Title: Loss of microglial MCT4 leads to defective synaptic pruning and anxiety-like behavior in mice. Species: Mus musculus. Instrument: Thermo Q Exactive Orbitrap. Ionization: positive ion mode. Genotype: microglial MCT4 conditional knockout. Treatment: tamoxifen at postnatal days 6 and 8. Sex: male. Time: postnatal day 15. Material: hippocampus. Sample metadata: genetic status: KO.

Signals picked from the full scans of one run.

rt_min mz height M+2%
0.01 83.060 8.8e6 -
0.02 102.034 1.0e7 -
0.04 98.512 1.7e7 -
0.04 90.526 1.0e7 -
0.09 90.526 1.1e7 -
0.09 113.964 1.6e7 -
0.13 98.512 1.5e7 -
0.13 102.034 1.1e7 -
0.13 159.969 3.7e6 -
0.15 90.526 9.9e6 -
0.15 83.061 6.2e6 -
0.17 81.521 2.1e6 -
0.19 90.526 1.1e7 -
0.21 113.964 1.5e7 -
0.23 109.023 1.2e6 -
0.25 102.034 1.2e7 -
0.25 111.039 1.9e6 -
0.27 98.512 1.8e7 -
0.27 113.964 1.5e7 -
0.27 83.060 1.1e7 -
0.27 90.526 1.0e7 -
0.27 159.969 3.4e6 -
0.27 89.507 3.4e6 -
0.27 81.521 2.4e6 -
0.34 159.969 3.6e6 -
0.34 81.521 2.4e6 -
0.36 102.034 1.1e7 -
0.36 83.060 1.0e7 -
0.36 81.520 2.3e6 -
0.37 159.969 3.7e6 -
0.38 83.061 8.7e6 -
0.39 90.526 1.1e7 -
0.40 98.512 1.7e7 -
0.40 70.013 1.1e6 -
0.40 113.964 1.6e7 -
0.40 102.034 1.1e7 -
0.42 89.507 3.3e6 -
0.42 79.018 2.3e6 -
0.45 102.034 1.2e7 -
0.46 89.507 3.6e6 -
0.46 81.521 2.6e6 -
0.49 89.507 3.1e6 -
0.50 81.521 2.1e6 -
0.50 102.034 1.1e7 -
0.50 89.507 2.9e6 -
0.51 90.526 1.1e7 -
0.51 83.061 9.1e6 -
0.53 89.507 3.4e6 -
0.55 90.526 9.5e6 -
0.55 98.512 2.0e7 -
0.56 81.521 2.5e6 -
0.56 77.999 6.2e5 -
0.57 110.020 2.2e7 -
0.57 182.985 1.7e7 -
0.57 83.060 1.0e7 -
0.57 141.959 7.5e6 -
0.57 131.974 7.1e6 -
0.57 146.165 6.9e6 -
0.57 159.969 4.6e6 -
0.57 129.139 1.5e6 -
0.57 113.964 1.9e7 -
0.57 109.023 1.3e6 -
0.57 70.013 1.0e6 -
0.58 98.512 2.0e7 -
0.58 89.507 4.4e6 -
0.58 73.532 3.1e6 -
0.59 94.045 3.7e7 -
0.59 82.537 2.9e7 -
0.59 151.036 2.4e7 14
0.59 123.040 2.3e7 14
0.59 128.019 8.7e6 13
0.59 95.044 5.3e6 -
0.59 83.536 4.3e6 -
0.59 100.024 4.1e6 21
0.59 94.546 3.7e6 -
0.59 83.038 3.5e6 -
0.59 110.009 3.2e6 15
0.59 141.051 2.9e6 14
0.59 72.081 2.9e6 -
0.59 124.041 2.8e6 4
0.59 152.036 2.7e6 5
0.59 164.067 2.3e6 13
0.59 82.014 2.1e6 16
0.59 89.107 1.8e6 -
0.59 83.039 1.6e6 -
0.59 129.020 1.0e6 -
0.59 71.029 9.6e5 -
0.59 255.939 9.6e5 15
0.59 118.035 8.5e5 -
0.59 265.016 8.0e5 21
0.59 296.966 7.0e5 14
0.59 146.030 6.9e5 15
0.59 74.531 6.6e5 -
0.59 242.000 6.4e5 30
0.59 192.062 6.4e5 -
0.59 101.025 6.3e5 -
0.59 169.046 6.3e5 13
0.60 126.103 1.8e6 -
0.60 94.547 1.2e6 -
0.61 147.113 1.2e7 -
